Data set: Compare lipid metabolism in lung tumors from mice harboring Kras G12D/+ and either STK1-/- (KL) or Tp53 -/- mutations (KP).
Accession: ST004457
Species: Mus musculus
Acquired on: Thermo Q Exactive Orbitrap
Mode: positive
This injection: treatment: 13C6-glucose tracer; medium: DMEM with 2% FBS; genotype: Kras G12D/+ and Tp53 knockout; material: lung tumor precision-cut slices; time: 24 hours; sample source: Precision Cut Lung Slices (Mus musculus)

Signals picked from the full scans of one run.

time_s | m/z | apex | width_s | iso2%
758 | 607.391 | 1.8e6 | 5 | -
758 | 563.539 | 1.5e6 | 6 | -
758 | 825.659 | 1.1e6 | 3 | -
758 | 689.513 | 7.9e5 | 4 | -
758 | 789.547 | 7.8e5 | 9 | -
759 | 1342.926 | 4.4e6 | 4 | 43
759 | 710.554 | 3.8e6 | 6 | -
759 | 862.631 | 3.5e6 | 15 | 30
759 | 756.634 | 3.2e6 | 6 | -
759 | 848.616 | 3.2e6 | 5 | -
759 | 576.497 | 2.5e6 | 6 | -
759 | 1478.095 | 2.3e6 | 5 | -
759 | 1492.202 | 1.4e6 | 6 | 43
759 | 629.550 | 1.3e6 | 5 | -
759 | 752.627 | 1.2e6 | 8 | -
759 | 1583.217 | 1.1e6 | 9 | -
759 | 754.634 | 1.1e6 | 13 | -
759 | 591.498 | 9.5e5 | 13 | -
759 | 942.702 | 7.9e5 | 13 | -
759 | 951.820 | 7.7e5 | 5 | -
759 | 608.524 | 7.9e6 | 7 | 15
759 | 773.579 | 6.2e6 | 5 | 16
759 | 707.568 | 5.5e6 | 5 | 18
759 | 573.487 | 4.1e6 | 6 | -
759 | 612.538 | 2.4e6 | 6 | -
759 | 1546.119 | 1.6e6 | 4 | 51
759 | 866.645 | 1.5e6 | 5 | -
759 | 890.816 | 1.3e6 | 23 | -
759 | 744.644 | 1.2e6 | 3 | -
759 | 1588.167 | 7.9e5 | 4 | -
760 | 779.567 | 8.1e6 | 4 | 13
760 | 948.792 | 1.9e6 | 18 | -
760 | 825.773 | 1.8e6 | 10 | -
760 | 893.830 | 1.7e6 | 16 | -
760 | 835.668 | 1.3e6 | 8 | -
760 | 1108.772 | 1.3e6 | 4 | -
760 | 1498.161 | 1.2e6 | 13 | -
760 | 907.794 | 1.1e6 | 23 | -
760 | 723.511 | 1.0e6 | 4 | -
760 | 846.638 | 9.5e5 | 4 | -
760 | 827.665 | 8.1e5 | 5 | -
760 | 798.627 | 7.5e6 | 6 | -
760 | 798.540 | 2.7e6 | 5 | -
760 | 1510.204 | 2.1e6 | 6 | 42
760 | 808.775 | 1.2e6 | 24 | -
760 | 742.538 | 8.0e5 | 6 | -
760 | 1339.880 | 7.8e5 | 5 | -
760 | 1228.998 | 7.5e5 | 4 | -
761 | 755.577 | 7.8e6 | 3 | 90
761 | 524.540 | 1.4e6 | 4 | -
761 | 1552.111 | 1.3e6 | 5 | -
761 | 781.619 | 1.1e6 | 6 | -
761 | 1554.118 | 8.0e5 | 3 | -
761 | 722.501 | 7.5e5 | 3 | -
761 | 665.514 | 2.4e6 | 6 | -
761 | 1528.111 | 2.1e6 | 7 | -
761 | 1574.208 | 1.4e6 | 6 | -
761 | 1522.116 | 1.1e6 | 13 | -
761 | 1465.137 | 7.9e5 | 7 | -
762 | 1538.151 | 2.1e6 | 6 | -
762 | 1135.790 | 1.2e6 | 6 | -
762 | 647.503 | 1.2e6 | 5 | -
762 | 618.508 | 8.7e5 | 4 | -
762 | 1579.225 | 7.9e5 | 4 | -
762 | 624.236 | 7.7e5 | 4 | -
762 | 731.567 | 1.6e6 | 8 | -
763 | 774.641 | 7.2e6 | 5 | -
763 | 775.644 | 6.6e6 | 6 | -
763 | 723.564 | 4.9e6 | 5 | -
763 | 1529.114 | 2.2e6 | 7 | -
763 | 1499.170 | 1.8e6 | 6 | -
763 | 668.523 | 1.8e6 | 6 | -
763 | 1484.185 | 1.3e6 | 9 | 48
763 | 1532.213 | 1.2e6 | 7 | -
763 | 1523.120 | 1.1e6 | 7 | -
763 | 1464.135 | 1.1e6 | 7 | -
763 | 827.626 | 1.0e6 | 13 | -
763 | 1564.164 | 9.7e5 | 9 | -
763 | 936.749 | 9.5e5 | 6 | -
763 | 816.588 | 9.1e5 | 5 | -
763 | 1467.150 | 7.9e5 | 5 | -
763 | 1527.204 | 8.5e6 | 5 | 49
763 | 720.554 | 8.4e6 | 6 | 19
763 | 1524.194 | 7.3e6 | 5 | 53
763 | 784.582 | 7.3e6 | 6 | -
763 | 824.615 | 6.8e6 | 6 | 16
763 | 777.650 | 6.6e6 | 6 | 76
763 | 770.626 | 5.5e6 | 6 | -
763 | 776.647 | 5.3e6 | 6 | -
763 | 771.629 | 5.2e6 | 5 | 92
763 | 781.663 | 2.9e6 | 6 | 63
763 | 1556.197 | 2.2e6 | 5 | -
763 | 1559.214 | 2.2e6 | 10 | -
763 | 787.683 | 2.0e6 | 5 | 88
763 | 1134.787 | 1.7e6 | 5 | -
763 | 1496.159 | 1.7e6 | 11 | -
763 | 791.697 | 1.6e6 | 6 | 103
763 | 636.538 | 1.4e6 | 12 | -
763 | 1549.191 | 1.3e6 | 8 | -
763 | 687.628 | 9.4e5 | 3 | -
763 | 786.680 | 8.4e5 | 4 | -
763 | 1582.213 | 7.8e5 | 6 | -
763 | 1520.104 | 7.6e5 | 14 | -
764 | 1514.151 | 6.7e6 | 5 | 65
764 | 1492.158 | 7.8e5 | 3 | -
764 | 927.731 | 7.2e5 | 11 | -
765 | 1504.110 | 5.9e6 | 5 | 61
765 | 1530.122 | 2.5e6 | 6 | 35
765 | 790.694 | 1.1e6 | 7 | -
765 | 774.540 | 5.7e6 | 6 | -
765 | 730.564 | 5.6e6 | 6 | -
765 | 781.583 | 4.6e6 | 7 | -
765 | 756.572 | 3.7e6 | 4 | -
765 | 820.586 | 2.6e6 | 6 | -
765 | 802.574 | 1.6e6 | 6 | -
765 | 1540.163 | 1.5e6 | 10 | -
765 | 579.579 | 1.2e6 | 4 | -
766 | 1480.111 | 2.2e6 | 5 | 62
766 | 541.482 | 1.6e6 | 5 | -
766 | 1523.176 | 1.4e6 | 16 | -
766 | 1491.155 | 1.3e6 | 6 | -
766 | 1535.217 | 1.1e6 | 6 | -
766 | 690.543 | 1.0e6 | 6 | -
766 | 717.598 | 9.0e5 | 5 | -
766 | 1493.163 | 7.6e5 | 7 | -
766 | 881.826 | 7.3e5 | 8 | -
766 | 542.536 | 2.6e6 | 5 | -
766 | 644.524 | 2.6e6 | 5 | -
766 | 824.644 | 1.7e6 | 7 | -
766 | 800.555 | 1.3e6 | 8 | -
766 | 837.547 | 8.7e5 | 9 | -
766 | 544.492 | 8.6e5 | 5 | -
767 | 561.519 | 6.3e6 | 5 | 12
767 | 536.515 | 4.6e6 | 5 | -
767 | 532.502 | 3.4e6 | 5 | -
767 | 546.549 | 2.9e6 | 5 | -
767 | 641.514 | 2.7e6 | 5 | -
767 | 533.505 | 2.0e6 | 5 | -
767 | 530.495 | 1.9e6 | 6 | -
767 | 569.546 | 1.7e6 | 5 | -
767 | 563.464 | 1.6e6 | 5 | -
767 | 545.546 | 1.5e6 | 5 | -
767 | 623.503 | 1.4e6 | 6 | -
767 | 573.559 | 1.4e6 | 5 | -
767 | 567.540 | 1.2e6 | 3 | -
767 | 575.566 | 1.2e6 | 5 | -
767 | 552.569 | 1.2e6 | 5 | -
767 | 577.572 | 1.1e6 | 5 | -
767 | 626.513 | 1.0e6 | 5 | -
767 | 565.532 | 8.1e5 | 4 | -
767 | 599.610 | 8.4e6 | 5 | 9
767 | 534.509 | 4.5e6 | 4 | -
767 | 538.522 | 4.1e6 | 5 | -
767 | 548.555 | 2.8e6 | 5 | -
767 | 540.528 | 2.5e6 | 6 | -
767 | 531.499 | 1.6e6 | 4 | -
767 | 716.595 | 1.4e6 | 7 | -
767 | 845.655 | 1.4e6 | 6 | -
768 | 544.542 | 2.2e6 | 5 | -
768 | 550.563 | 1.9e6 | 5 | -
768 | 1541.168 | 1.8e6 | 11 | 102
768 | 571.552 | 1.7e6 | 5 | -
768 | 541.532 | 1.5e6 | 5 | -
768 | 807.634 | 1.4e6 | 6 | -
768 | 645.527 | 1.3e6 | 6 | -
768 | 596.524 | 9.8e5 | 4 | -
768 | 580.593 | 9.0e5 | 4 | -
768 | 598.604 | 8.4e5 | 4 | -
768 | 1600.224 | 7.5e5 | 4 | -
768 | 817.701 | 7.4e5 | 7 | -
768 | 823.640 | 5.1e6 | 7 | -
768 | 1553.220 | 3.3e6 | 6 | 52
768 | 775.630 | 3.1e6 | 7 | -
768 | 979.852 | 1.5e6 | 13 | -
768 | 801.638 | 9.9e5 | 5 | -
768 | 1586.237 | 7.8e5 | 5 | -
769 | 697.365 | 4.3e6 | 4 | -
769 | 617.513 | 4.0e6 | 6 | -
769 | 1550.210 | 2.6e6 | 7 | 74
769 | 910.822 | 2.3e6 | 15 | -
769 | 844.651 | 2.3e6 | 11 | -
769 | 1498.120 | 2.1e6 | 5 | -
769 | 620.523 | 2.1e6 | 6 | -
769 | 602.513 | 1.9e6 | 6 | -
769 | 825.647 | 1.3e6 | 7 | -
769 | 837.620 | 1.1e6 | 3 | -
769 | 1562.230 | 1.1e6 | 16 | 76
769 | 1474.119 | 9.6e5 | 5 | 74
769 | 982.861 | 8.5e5 | 7 | -
769 | 789.665 | 5.6e6 | 4 | -
769 | 599.503 | 3.8e6 | 6 | -
769 | 850.630 | 1.2e6 | 6 | -
769 | 1548.194 | 1.1e6 | 3 | -
770 | 734.605 | 5.0e6 | 5 | 13
770 | 1573.262 | 1.8e6 | 8 | 64
770 | 806.677 | 1.3e6 | 5 | -
770 | 759.610 | 1.2e6 | 9 | -
770 | 776.634 | 1.0e6 | 5 | -
770 | 613.555 | 9.1e5 | 10 | -
770 | 826.571 | 8.8e5 | 7 | -
770 | 515.412 | 7.3e5 | 3 | -
770 | 801.659 | 3.5e6 | 7 | 79
770 | 574.555 | 3.1e6 | 5 | -
770 | 1492.131 | 2.9e6 | 4 | 75
770 | 800.655 | 2.7e6 | 6 | -
770 | 798.649 | 2.4e6 | 5 | -
770 | 799.653 | 2.2e6 | 7 | -
770 | 807.680 | 1.3e6 | 7 | -
770 | 1508.197 | 9.2e5 | 5 | -
770 | 1587.238 | 8.5e5 | 7 | -
770 | 1524.134 | 8.0e5 | 5 | 66
770 | 1566.181 | 7.7e5 | 5 | -
771 | 605.550 | 4.6e6 | 8 | -
771 | 1534.177 | 3.5e6 | 5 | 59
771 | 774.626 | 3.4e6 | 8 | -
771 | 592.566 | 2.8e6 | 7 | 23
771 | 761.620 | 1.1e6 | 4 | -
771 | 1629.252 | 8.7e5 | 4 | -
771 | 1579.235 | 6.2e6 | 5 | 43
771 | 1576.225 | 6.1e6 | 5 | 65
771 | 800.598 | 3.8e6 | 6 | 23
771 | 1558.234 | 3.3e6 | 6 | -
771 | 805.674 | 2.2e6 | 9 | -
771 | 808.666 | 2.2e6 | 6 | -
771 | 758.606 | 1.8e6 | 8 | -
771 | 797.645 | 1.6e6 | 6 | -
771 | 628.602 | 9.4e5 | 6 | -
771 | 1543.148 | 8.0e5 | 3 | -
771 | 847.664 | 7.8e5 | 3 | -
772 | 717.562 | 2.1e6 | 8 | -
772 | 708.556 | 2.1e6 | 9 | -
772 | 1560.237 | 1.7e6 | 7 | -
772 | 760.617 | 1.2e6 | 5 | -
772 | 818.588 | 7.9e5 | 6 | -
772 | 756.602 | 7.8e5 | 3 | -
772 | 1582.246 | 1.8e6 | 5 | -
772 | 1565.232 | 1.2e6 | 6 | 60
772 | 818.566 | 1.0e6 | 6 | -
772 | 655.566 | 8.7e5 | 7 | -
772 | 1626.240 | 8.6e5 | 5 | -
773 | 1599.277 | 7.4e6 | 5 | 61
773 | 1622.330 | 6.7e6 | 5 | 52
773 | 769.622 | 5.9e6 | 8 | -
773 | 1557.232 | 4.3e6 | 6 | -
773 | 1607.243 | 1.7e6 | 4 | 57
773 | 1649.295 | 1.0e6 | 4 | -
773 | 1577.276 | 1.0e6 | 7 | -
773 | 1542.144 | 9.5e5 | 5 | -
773 | 1652.304 | 7.5e5 | 3 | -
773 | 711.566 | 1.3e6 | 9 | -
773 | 724.564 | 9.1e5 | 6 | -
773 | 1529.235 | 7.6e5 | 3 | -
774 | 716.558 | 4.9e6 | 8 | -
774 | 823.708 | 1.9e6 | 7 | 86
774 | 821.701 | 1.7e6 | 8 | -
774 | 827.721 | 1.3e6 | 5 | 64
774 | 784.603 | 9.4e5 | 7 | -
774 | 808.697 | 7.5e5 | 5 | -
774 | 764.666 | 1.5e6 | 9 | -
774 | 562.531 | 1.2e6 | 6 | -
774 | 870.622 | 1.1e6 | 29 | -
774 | 560.524 | 7.5e5 | 5 | -
775 | 588.538 | 4.7e6 | 7 | -
775 | 946.718 | 3.2e6 | 5 | -
775 | 849.623 | 9.8e5 | 7 | -
776 | 783.600 | 1.5e6 | 6 | -
776 | 822.704 | 1.2e6 | 5 | -
776 | 1545.230 | 8.3e5 | 8 | -
776 | 757.707 | 2.7e6 | 9 | -
776 | 592.490 | 9.9e5 | 7 | -
777 | 882.754 | 4.5e6 | 20 | -
777 | 1339.882 | 4.3e6 | 8 | 30
777 | 820.584 | 1.7e6 | 6 | -
777 | 597.568 | 1.0e6 | 6 | -
777 | 1136.803 | 1.0e6 | 4 | -
777 | 564.537 | 8.2e5 | 8 | -
777 | 954.723 | 7.6e5 | 7 | -
777 | 972.735 | 6.1e6 | 6 | 20
777 | 862.631 | 5.3e6 | 6 | -
777 | 834.712 | 4.3e6 | 5 | 22
777 | 567.498 | 4.0e6 | 6 | -
777 | 589.480 | 3.0e6 | 6 | -
777 | 760.621 | 2.4e6 | 8 | -
777 | 589.541 | 1.4e6 | 8 | -
777 | 570.508 | 1.3e6 | 8 | -
778 | 790.575 | 1.3e6 | 6 | -
778 | 697.617 | 7.3e5 | 5 | -
778 | 618.582 | 4.7e6 | 6 | 13
778 | 600.571 | 3.7e6 | 6 | -
778 | 828.693 | 2.7e6 | 5 | -
778 | 666.639 | 1.6e6 | 4 | -
778 | 951.820 | 8.3e5 | 27 | -
779 | 928.832 | 5.2e6 | 26 | -
779 | 663.495 | 3.8e6 | 6 | 12
779 | 626.513 | 3.4e6 | 5 | -
779 | 883.757 | 2.6e6 | 20 | -
779 | 703.574 | 1.7e6 | 24 | -
779 | 826.632 | 1.6e6 | 7 | -
779 | 671.584 | 1.1e6 | 5 | -
779 | 678.603 | 1.0e6 | 4 | -
779 | 837.618 | 1.0e6 | 13 | -
779 | 981.858 | 9.6e5 | 25 | -
779 | 868.687 | 9.1e5 | 15 | -
779 | 612.592 | 8.3e5 | 7 | -
779 | 667.570 | 7.2e5 | 4 | -
779 | 623.503 | 4.5e6 | 5 | -
779 | 774.590 | 1.5e6 | 10 | -
779 | 573.487 | 1.3e6 | 12 | -
779 | 669.577 | 8.5e5 | 6 | -
780 | 616.530 | 4.5e6 | 5 | -
780 | 978.849 | 1.8e6 | 44 | -
780 | 696.613 | 1.3e6 | 6 | -
780 | 644.524 | 7.3e6 | 5 | -
780 | 666.505 | 3.8e6 | 5 | -
780 | 852.712 | 2.6e6 | 15 | -
780 | 1020.801 | 2.3e6 | 10 | -
780 | 809.742 | 2.1e6 | 16 | -
781 | 773.589 | 4.6e6 | 9 | -
781 | 929.836 | 3.9e6 | 23 | -
781 | 775.594 | 3.8e6 | 6 | -
781 | 791.562 | 3.2e6 | 50 | -
781 | 867.717 | 1.7e6 | 10 | -
781 | 867.682 | 1.5e6 | 12 | -
781 | 847.624 | 1.4e6 | 22 | -
781 | 673.591 | 9.4e5 | 5 | -
781 | 914.664 | 7.5e5 | 3 | -
781 | 562.555 | 2.5e6 | 4 | -
781 | 640.602 | 2.2e6 | 15 | -
781 | 580.566 | 1.7e6 | 5 | -
781 | 789.547 | 1.0e6 | 30 | -
782 | 851.709 | 4.9e6 | 16 | -
782 | 888.647 | 2.0e6 | 7 | -
782 | 911.825 | 1.5e6 | 41 | -
782 | 950.779 | 1.4e6 | 14 | -
782 | 853.715 | 8.5e5 | 16 | -
782 | 1022.808 | 7.7e5 | 10 | -
782 | 848.652 | 1.4e6 | 10 | -
782 | 933.849 | 1.4e6 | 21 | -
782 | 873.640 | 8.8e5 | 26 | -
782 | 876.764 | 8.0e5 | 6 | -
783 | 813.547 | 2.0e6 | 37 | -
783 | 962.791 | 1.3e6 | 18 | -
783 | 935.826 | 8.4e5 | 20 | -
784 | 798.637 | 6.2e6 | 9 | -
784 | 758.221 | 5.9e6 | 5 | 49
784 | 811.606 | 2.5e6 | 10 | -
784 | 836.543 | 2.0e6 | 28 | -
784 | 872.637 | 1.6e6 | 24 | -
784 | 930.839 | 1.5e6 | 36 | -
784 | 943.705 | 1.0e6 | 13 | -
784 | 952.832 | 8.0e5 | 19 | -
784 | 776.616 | 7.6e6 | 7 | 16
784 | 602.513 | 7.0e6 | 5 | 8
784 | 790.559 | 6.7e6 | 51 | -
784 | 808.739 | 4.1e6 | 16 | -
784 | 941.699 | 3.4e6 | 16 | -
784 | 756.591 | 3.3e6 | 6 | -
784 | 973.795 | 3.3e6 | 15 | -
784 | 779.627 | 2.8e6 | 8 | -
784 | 867.658 | 2.5e6 | 10 | 40
784 | 975.740 | 2.2e6 | 14 | -
784 | 641.606 | 1.9e6 | 5 | -
784 | 829.680 | 1.0e6 | 9 | -
784 | 908.769 | 8.8e5 | 25 | -
784 | 709.548 | 8.0e5 | 19 | -
784 | 848.628 | 7.4e5 | 9 | -
784 | 810.745 | 7.4e5 | 12 | -
785 | 639.495 | 7.2e6 | 5 | 13
785 | 642.505 | 4.2e6 | 5 | -
785 | 875.710 | 2.0e6 | 14 | -
785 | 876.712 | 1.8e6 | 10 | -
785 | 689.644 | 1.2e6 | 5 | -
785 | 934.823 | 1.2e6 | 21 | -
785 | 953.827 | 1.1e6 | 20 | -
785 | 655.469 | 9.3e5 | 5 | -
785 | 841.696 | 9.2e5 | 6 | -
785 | 977.748 | 8.3e5 | 12 | -
785 | 764.603 | 1.4e6 | 6 | -
785 | 837.547 | 1.1e6 | 27 | -
786 | 822.600 | 7.6e6 | 7 | -
786 | 864.647 | 7.1e6 | 8 | 24
786 | 768.589 | 2.7e6 | 9 | -
786 | 942.702 | 2.6e6 | 14 | -
786 | 540.498 | 2.5e6 | 6 | -
786 | 572.525 | 2.1e6 | 5 | -
786 | 780.626 | 2.0e6 | 14 | -
786 | 804.625 | 1.2e6 | 11 | -
786 | 950.817 | 1.1e6 | 44 | -
786 | 810.681 | 9.5e5 | 4 | -
786 | 801.647 | 9.3e5 | 9 | -
786 | 934.852 | 8.8e5 | 19 | -
786 | 928.737 | 7.8e5 | 10 | -
787 | 537.488 | 5.3e6 | 6 | -
787 | 666.579 | 4.0e6 | 6 | 15
787 | 686.562 | 2.5e6 | 5 | -
787 | 976.744 | 1.8e6 | 9 | -
787 | 689.511 | 1.6e6 | 5 | -
787 | 1193.824 | 1.2e6 | 5 | -
787 | 618.567 | 7.6e5 | 5 | -
787 | 764.608 | 1.6e6 | 4 | -
